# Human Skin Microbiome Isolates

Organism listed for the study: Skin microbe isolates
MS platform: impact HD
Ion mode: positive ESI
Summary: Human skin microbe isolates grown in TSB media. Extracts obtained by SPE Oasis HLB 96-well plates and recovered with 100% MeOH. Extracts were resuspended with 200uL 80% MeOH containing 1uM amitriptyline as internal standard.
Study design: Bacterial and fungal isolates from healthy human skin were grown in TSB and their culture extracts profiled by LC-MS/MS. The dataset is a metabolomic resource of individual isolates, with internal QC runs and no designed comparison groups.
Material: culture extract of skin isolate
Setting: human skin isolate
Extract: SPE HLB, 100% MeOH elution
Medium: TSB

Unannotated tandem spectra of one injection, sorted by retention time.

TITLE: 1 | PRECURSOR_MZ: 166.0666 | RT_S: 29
Product m/z	Intensity
103.029	100
120.057	96
91.028	11
93.043	8
121.060	7
104.032	6
77.010	6
79.026	6
95.023	3
119.049	3
118.042	2
105.020	2
102.021	2

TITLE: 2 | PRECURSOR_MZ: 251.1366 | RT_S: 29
Product m/z	Intensity
195.095	100
110.047	54
167.098	31
125.048	20
178.116	17
98.034	10
130.979	7
251.136	7
136.053	6
194.112	6
196.098	5
148.992	4
83.032	4
70.036	3
166.041	3
122.074	3
120.057	3
93.019	3
95.033	3
223.141	3
86.070	3
82.025	3
154.053	2
107.025	2
167.003	2
84.053	2
111.049	2

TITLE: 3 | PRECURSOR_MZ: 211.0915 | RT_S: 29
Product m/z	Intensity
211.091	100
114.031	87
98.034	82
70.036	36
86.033	29
134.037	12
165.082	11
168.036	10
68.020	9
146.038	7
154.053	6
138.106	5
96.018	5
84.016	4
137.085	4
193.080	4
170.051	4
155.060	4
152.050	4
183.131	3
114.067	3
115.033	3
120.021	3
99.038	3
167.098	3
132.021	3
118.041	3
186.048	3

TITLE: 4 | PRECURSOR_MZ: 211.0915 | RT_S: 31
Product m/z	Intensity
211.091	100
114.031	97
98.034	91
86.033	35
70.036	34
68.020	10
154.053	6
168.036	5
134.038	5
138.106	5
167.099	4
146.039	4
99.038	3
165.081	3
96.019	3
115.035	3
170.050	3
84.017	3
120.022	2
118.040	2

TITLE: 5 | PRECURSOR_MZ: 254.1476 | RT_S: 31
Product m/z	Intensity
195.095	100
167.099	38
125.047	24
197.111	18
98.034	18
169.114	17
196.099	9
254.148	7
152.086	7
70.036	6
124.089	5
194.110	5
127.063	4
122.073	3
154.053	3
168.102	3
166.114	2
110.047	2
169.078	2

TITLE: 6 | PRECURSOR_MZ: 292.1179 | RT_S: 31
Product m/z	Intensity
136.053	100
107.024	30
120.057	16
247.093	12
84.053	12
84.017	10
119.025	9
181.078	8
202.071	7
129.080	7
70.036	6
110.047	6
148.990	5
137.056	5
91.027	4
127.064	4
158.040	3
125.048	3
130.979	3
169.078	3
153.045	3
231.087	3
108.027	2
130.041	2
130.065	2

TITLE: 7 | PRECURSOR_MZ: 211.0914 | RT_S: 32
Product m/z	Intensity
114.031	100
211.091	89
98.034	89
86.033	35
70.036	34
68.020	9
154.053	9
168.036	8
138.105	8
167.098	5
99.036	4
115.034	4
186.047	4
114.066	4
183.130	4
84.017	4
96.019	3
146.040	3
170.051	3
165.082	3
139.065	2
149.086	2
134.038	2

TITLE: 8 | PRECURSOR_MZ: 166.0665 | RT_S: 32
Product m/z	Intensity
120.057	100
103.029	96
70.036	20
91.027	11
121.060	8
104.033	7
93.043	7
98.034	6
96.054	5
77.010	5
79.026	5
72.016	4
123.067	3
95.024	2
119.048	2
141.080	2
105.020	2

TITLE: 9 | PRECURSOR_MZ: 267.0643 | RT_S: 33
Product m/z	Intensity
136.040	100
100.050	42
107.024	32
120.057	30
110.047	29
98.950	27
113.046	17
169.079	16
203.063	16
267.063	14
70.035	13
130.979	13
176.036	12
116.962	12
119.024	10
137.042	9
166.065	9
148.990	8
129.079	8
84.054	8
91.028	7
167.072	7
122.047	7
162.035	6
103.029	6
121.061	6
141.043	6
167.002	5

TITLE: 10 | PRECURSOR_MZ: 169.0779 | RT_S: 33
Product m/z	Intensity
70.036	100
169.078	40
98.034	30
96.055	23
72.016	22
141.080	10
124.052	8
152.049	6
154.054	5
134.037	4
167.061	4
71.038	3
121.057	3
104.032	3

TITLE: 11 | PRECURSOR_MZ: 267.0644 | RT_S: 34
Product m/z	Intensity
136.040	100
107.024	43
98.949	40
120.058	33
100.049	23
113.046	20
116.962	20
110.046	17
122.047	14
119.026	11
141.044	11
130.981	11
137.042	11
84.054	10
148.990	10
169.078	10
129.080	9
203.062	9
176.038	8
267.063	8
91.027	7
70.035	7
119.010	6
134.975	6
163.067	6
132.935	6
115.064	6
162.036	6

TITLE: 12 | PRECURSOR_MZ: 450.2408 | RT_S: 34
Product m/z	Intensity
450.240	100
157.088	69
303.166	68
286.140	49
240.131	42
433.215	34
112.062	29
276.122	24
70.036	22
301.036	20
166.066	18
140.060	17
115.063	17
285.155	17
277.107	16
191.006	13
304.170	13
130.979	12
148.992	12
268.126	11
158.087	10
129.079	10
209.018	10
175.102	9
136.041	9
181.079	9
226.103	9
287.142	9

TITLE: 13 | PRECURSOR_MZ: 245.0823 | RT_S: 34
Product m/z	Intensity
181.079	100
125.047	45
70.036	13
154.053	12
120.057	10
153.082	10
182.082	7
84.053	7
197.087	7
84.016	5
172.091	4
98.035	4
136.053	3
129.079	3
110.048	3
153.045	3
92.994	3
170.042	3
130.979	3
86.070	3
141.044	3
127.063	3
112.062	2
112.004	2
115.061	2
166.069	2
113.082	2
109.997	2

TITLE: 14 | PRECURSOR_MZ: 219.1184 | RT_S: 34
Product m/z	Intensity
130.043	100
158.039	98
132.022	84
98.950	56
107.024	49
157.056	27
175.067	24
116.963	19
134.975	16
136.055	15
70.036	12
86.069	11
119.026	9
91.027	8
110.046	8
103.028	7
171.056	7
120.056	6
92.994	6
104.025	6
152.987	5
129.079	5
146.039	5
115.028	5
105.046	5
131.045	4
84.054	4
132.077	4

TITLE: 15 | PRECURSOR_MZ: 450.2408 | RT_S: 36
Product m/z	Intensity
450.238	100
303.167	68
339.076	43
286.138	42
157.088	42
136.040	39
70.036	39
276.119	38
240.131	34
357.085	28
433.212	27
148.991	26
115.062	24
140.060	24
112.061	24
209.079	20
129.079	18
283.049	15
127.064	14
226.102	14
268.124	14
277.103	14
285.157	13
304.169	13
301.059	13
205.023	12
171.057	12
181.078	12

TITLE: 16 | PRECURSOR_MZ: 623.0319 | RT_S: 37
Product m/z	Intensity
540.005	100
623.032	94
477.985	37
558.015	30
393.964	22
475.990	22
455.983	19
413.970	15
415.967	14
331.945	12
351.951	9
541.007	9
289.932	6
457.979	6
353.948	6
373.956	5
269.925	4
333.940	4
395.960	4
290.916	4
287.936	4
329.949	4
291.927	4

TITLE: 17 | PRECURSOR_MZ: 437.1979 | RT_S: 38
Product m/z	Intensity
203.085	100
136.054	89
70.036	23
207.096	21
204.089	9
137.056	9
212.123	7
155.061	5
115.062	4
127.063	4
269.147	3
208.100	2

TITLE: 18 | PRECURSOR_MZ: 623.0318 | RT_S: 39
Product m/z	Intensity
540.004	100
623.031	90
477.986	39
558.015	32
475.989	24
393.964	23
455.983	20
413.970	14
415.965	12
331.944	12
541.007	9
351.952	8
289.931	7
457.978	6
290.915	5
353.947	4
395.960	4
269.924	4
373.957	4
287.936	4
291.927	4
311.937	4
329.949	4
333.940	3

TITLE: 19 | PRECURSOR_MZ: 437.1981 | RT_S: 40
Product m/z	Intensity
203.086	100
136.053	93
70.036	26
207.096	23
212.123	11
204.089	11
137.057	9
155.061	8
201.107	7
127.063	6
115.062	5
235.092	5
269.147	4
173.109	3
141.080	3
129.079	2
119.025	2
226.101	2
107.024	2
208.098	2
86.069	2
169.114	2

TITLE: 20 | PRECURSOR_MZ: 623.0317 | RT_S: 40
Product m/z	Intensity
540.004	100
623.031	90
477.985	38
558.014	34
475.989	22
393.964	21
455.982	19
413.970	14
415.966	13
331.944	11
541.005	9
351.952	8
457.979	7
289.933	6
353.948	5
269.925	5
290.916	4
373.957	4
291.928	4

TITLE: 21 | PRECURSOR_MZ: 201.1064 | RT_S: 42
Product m/z	Intensity
86.069	100
98.950	83
116.962	52
153.081	34
114.067	31
126.069	23
128.084	23
134.976	17
85.013	16
113.012	11
201.103	9
114.017	9
152.989	8
87.071	8
122.061	7
60.017	7
141.079	7
97.015	6
110.047	5
84.017	5
173.105	5
156.078	5
96.057	4
138.069	4
71.922	4
84.055	4

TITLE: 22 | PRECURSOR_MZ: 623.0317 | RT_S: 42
Product m/z	Intensity
540.004	100
623.032	90
477.985	39
558.015	33
393.963	24
475.990	21
455.982	18
413.972	14
415.967	13
331.944	12
541.008	9
351.951	8
289.931	7
457.980	7
269.925	5
353.948	5
287.936	5
333.940	4
373.956	4
290.916	4
329.948	4
291.927	4
395.960	4
125.968	3
349.956	3

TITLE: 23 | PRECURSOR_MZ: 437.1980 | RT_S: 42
Product m/z	Intensity
203.085	100
136.053	89
212.123	80
155.061	63
156.057	57
127.064	50
70.036	43
110.046	39
269.148	38
115.062	34
169.114	31
207.096	22
254.136	17
226.104	17
86.069	16
201.108	16
169.078	15
251.136	14
129.079	13
204.089	12
141.080	12
235.095	11
173.110	10
189.069	9
137.054	8
143.096	8
84.054	7
157.062	7

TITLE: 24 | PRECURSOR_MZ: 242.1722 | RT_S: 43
Product m/z	Intensity
141.081	100
225.144	73
113.083	73
197.148	52
152.123	52
84.053	42
86.069	31
112.051	31
113.010	26
85.012	20
170.086	18
114.018	13
180.120	11
96.055	10
242.171	8
169.078	7
226.146	7
142.084	5
95.023	4
129.079	4
198.150	4
98.022	4
69.040	4
153.126	3
98.950	3
67.025	3
114.086	3
114.068	3

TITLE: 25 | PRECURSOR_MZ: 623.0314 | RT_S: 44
Product m/z	Intensity
540.003	100
623.031	92
477.985	37
558.015	34
393.963	25
475.990	23
455.982	21
413.971	17
415.966	14
331.944	13
541.006	11
351.951	9
289.933	7
457.978	6
353.945	5
291.927	5
269.924	5
333.940	5
290.916	5
395.960	4
287.936	4
373.958	4
329.949	4
478.983	4
245.923	4
189.069	4
125.969	4

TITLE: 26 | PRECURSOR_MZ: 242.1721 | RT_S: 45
Product m/z	Intensity
141.080	100
113.083	67
225.144	65
152.123	46
84.053	42
197.147	41
86.069	29
112.051	25
85.012	21
113.010	20
170.086	15
114.018	13
169.077	12
180.120	8
129.079	6
114.086	5
242.171	5
142.084	5
96.055	4
226.147	4
95.023	4
124.052	3
198.152	3
98.021	3
69.041	3
114.067	2
70.035	2
153.126	2

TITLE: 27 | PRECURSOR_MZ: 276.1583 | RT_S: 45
Product m/z	Intensity
120.057	100
91.027	78
175.068	77
259.131	73
186.110	44
231.134	41
84.053	30
130.042	22
112.052	20
113.010	15
147.071	14
203.064	11
168.070	9
276.158	8
121.061	8
129.080	7
214.106	7
119.049	7
260.134	7
176.071	7
103.029	6
146.039	5
157.057	5
187.112	5
204.073	4
105.044	4
143.063	4
92.032	3

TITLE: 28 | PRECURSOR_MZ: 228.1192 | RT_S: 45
Product m/z	Intensity
141.081	100
113.083	65
85.012	29
169.078	18
86.069	13
211.091	12
96.054	10
113.010	10
84.053	5
142.084	5
124.051	4
114.086	3
130.979	3
70.036	2
69.040	2
212.095	2

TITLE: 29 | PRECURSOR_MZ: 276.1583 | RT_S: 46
Product m/z	Intensity
120.057	100
91.028	78
175.068	69
259.130	59
186.109	43
231.134	34
84.053	27
113.010	20
112.051	19
130.042	16
147.071	13
203.064	11
168.070	9
103.028	8
260.134	8
121.060	8
276.158	7
146.039	6
176.071	6
214.106	6
187.113	5
129.080	5
158.039	5
157.057	4
105.045	4
92.030	4
119.049	4
204.072	4

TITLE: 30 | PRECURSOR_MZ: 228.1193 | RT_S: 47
Product m/z	Intensity
141.081	100
113.083	69
85.012	29
169.078	14
96.055	13
211.092	13
113.010	11
86.069	11
124.053	5
142.084	5
84.053	4
114.085	3
70.036	3
148.990	3
69.042	2
130.980	2

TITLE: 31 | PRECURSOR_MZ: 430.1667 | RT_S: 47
Product m/z	Intensity
188.053	100
146.039	29
205.081	14
221.087	14
110.047	7
176.063	7
189.057	7
144.059	6
249.084	6
159.072	5
211.091	5
118.041	3
170.041	2
222.091	2
132.059	2

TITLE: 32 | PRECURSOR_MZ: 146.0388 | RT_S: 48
Product m/z	Intensity
91.027	100
117.034	74
118.041	55
144.058	34
143.051	29
115.030	19
90.019	9
89.012	6
116.034	6
142.042	5
92.031	5
65.009	5
119.045	5
128.030	3
146.041	3

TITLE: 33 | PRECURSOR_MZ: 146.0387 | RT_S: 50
Product m/z	Intensity
91.028	100
117.033	84
118.040	65
144.057	34
143.051	29
115.030	25
116.034	12
89.012	9
90.020	7
65.009	6
142.043	6
128.027	5
92.032	5
103.029	4
119.042	2
146.041	2
127.033	2
129.033	2

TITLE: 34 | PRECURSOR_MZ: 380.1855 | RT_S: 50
Product m/z	Intensity
110.047	100
156.056	94
197.111	17
380.185	13
86.069	10
157.059	6
269.147	5
84.017	5
111.050	4
83.034	3
141.044	3
188.053	3
95.034	3
251.137	2
93.018	2

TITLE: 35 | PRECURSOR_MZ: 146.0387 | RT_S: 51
Product m/z	Intensity
91.027	100
117.033	71
118.041	41
143.051	28
144.058	28
115.030	23
116.035	7
89.012	6
92.031	6
90.018	6
128.030	4
119.045	4
146.040	3
142.045	3
65.009	3
103.029	3
129.032	2

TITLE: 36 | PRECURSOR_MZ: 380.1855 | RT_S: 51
Product m/z	Intensity
156.056	100
110.047	86
197.111	17
380.185	15
86.069	10
111.049	6
157.059	6
84.017	5
269.146	4
188.053	4
95.034	3
129.044	3
83.033	3
251.136	2
141.044	2
334.174	2

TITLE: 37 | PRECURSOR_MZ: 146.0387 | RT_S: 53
Product m/z	Intensity
91.028	100
117.034	69
118.041	55
143.052	27
144.059	25
115.030	23
116.034	9
89.011	7
92.031	7
90.019	6
103.029	5
142.044	5
128.031	5
119.043	5
127.034	2

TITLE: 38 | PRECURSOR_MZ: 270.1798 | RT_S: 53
Product m/z	Intensity
211.128	100
183.131	80
98.034	28
166.103	17
270.179	15
138.106	14
141.081	12
212.131	8
113.083	6
184.134	6
86.069	4
253.152	4
110.036	3
155.060	3
112.063	2
165.118	2

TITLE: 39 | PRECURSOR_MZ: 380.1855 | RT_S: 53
Product m/z	Intensity
110.047	100
156.057	98
197.111	20
380.186	15
86.069	14
84.017	7
157.059	6
111.049	6
95.034	5
269.146	3
129.043	3
188.052	3
112.062	3
166.043	3
143.061	3
120.057	3
141.045	2
198.112	2
136.054	2
93.019	2
334.177	2
84.054	2
251.137	2

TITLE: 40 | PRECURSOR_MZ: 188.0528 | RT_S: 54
Product m/z	Intensity
118.041	100
143.051	74
115.030	52
91.028	29
142.043	28
117.034	24
144.058	21
146.039	21
116.036	9
170.041	7
119.045	7
155.040	3
127.031	2
147.042	2

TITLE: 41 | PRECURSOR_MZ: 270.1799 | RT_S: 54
Product m/z	Intensity
211.128	100
183.131	81
98.034	27
270.180	15
166.103	14
141.081	13
138.106	12
113.083	8
212.131	8
184.134	7
253.152	5
86.069	4
110.035	4
155.062	2
165.119	2
182.147	2
210.143	2

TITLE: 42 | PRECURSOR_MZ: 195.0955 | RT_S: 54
Product m/z	Intensity
98.034	100
195.095	37
70.036	31
154.053	8
150.949	5
124.089	4
99.037	4
132.936	3
92.994	2
169.115	2
134.072	2
124.995	2
142.932	2

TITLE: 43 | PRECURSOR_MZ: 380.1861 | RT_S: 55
Product m/z	Intensity
156.056	100
110.046	88
197.111	18
86.070	13
380.188	10
129.081	9
120.057	8
84.018	7
157.059	6
155.060	6
136.055	5
111.052	5
143.059	4
188.054	4
195.094	4
115.062	4
141.079	4
84.052	3
211.128	3
173.073	3
211.094	3
127.065	3
141.043	3
269.149	3
95.034	3
116.046	3
70.037	3
146.038	3

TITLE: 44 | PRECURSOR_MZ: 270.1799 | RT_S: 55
Product m/z	Intensity
211.128	100
183.131	88
98.034	33
141.080	17
166.103	16
138.106	14
270.179	14
113.083	9
212.130	8
184.134	7
110.035	6
86.069	6
253.151	5
155.061	3
182.146	3
210.144	2
85.012	2
70.036	2
165.119	2

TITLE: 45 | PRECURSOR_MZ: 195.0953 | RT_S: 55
Product m/z	Intensity
98.034	100
195.095	40
70.036	25
154.052	9
132.936	5
150.947	4
99.037	4
124.088	3
92.993	3
169.115	2

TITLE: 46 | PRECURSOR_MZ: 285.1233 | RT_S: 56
Product m/z	Intensity
110.047	100
120.057	41
212.102	35
285.123	21
130.979	13
148.991	12
257.127	8
83.032	7
82.025	6
166.042	6
93.018	6
191.006	6
268.095	5
130.043	5
167.002	4
111.049	4
103.029	3
209.016	3
121.062	3
95.034	3
213.105	3
267.112	3
81.017	3
70.035	3
84.053	3
224.106	2
240.100	2
121.016	2

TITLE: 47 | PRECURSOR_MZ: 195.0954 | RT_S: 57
Product m/z	Intensity
98.034	100
195.095	38
70.036	28
154.053	6
150.948	6
124.089	4
132.936	4
99.038	4
169.115	2
112.004	2
92.993	2
123.070	2

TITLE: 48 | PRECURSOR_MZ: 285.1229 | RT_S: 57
Product m/z	Intensity
110.047	100
120.057	42
212.102	36
285.122	21
130.979	15
148.992	10
257.126	10
83.032	7
166.041	7
82.024	7
167.003	6
268.095	5
93.018	5
130.042	5
195.074	5
191.005	4
111.049	4
70.035	4
81.017	3
209.017	3
95.033	3
121.061	3
103.029	3
213.104	3
187.067	3
224.101	3
267.111	3
98.949	3

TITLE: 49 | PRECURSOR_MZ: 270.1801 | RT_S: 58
Product m/z	Intensity
211.128	100
183.131	85
98.034	32
141.081	15
166.103	14
138.106	13
270.179	13
113.083	9
212.131	8
184.134	7
86.069	7
110.036	6
253.152	4
165.120	3
182.147	3
210.143	2

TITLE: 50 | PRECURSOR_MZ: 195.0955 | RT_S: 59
Product m/z	Intensity
98.034	100
195.096	36
70.036	35
154.053	16
124.088	13
150.948	8
132.935	7
92.994	7
124.994	4
99.037	4
153.043	4
72.908	3
169.111	3
120.055	3
130.980	3
141.117	2
142.933	2
111.959	2

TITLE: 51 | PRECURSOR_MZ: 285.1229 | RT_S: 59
Product m/z	Intensity
110.047	100
120.057	39
212.102	37
130.979	18
148.992	17
285.122	15
257.126	10
83.033	9
166.041	8
82.025	8
191.004	7
167.004	6
93.018	6
268.098	6
213.104	5
103.029	5
111.050	5
209.018	5
98.951	4
130.042	4
95.034	4
81.017	3
122.049	3
195.074	3
224.103	3
110.072	3
187.068	3
121.061	3
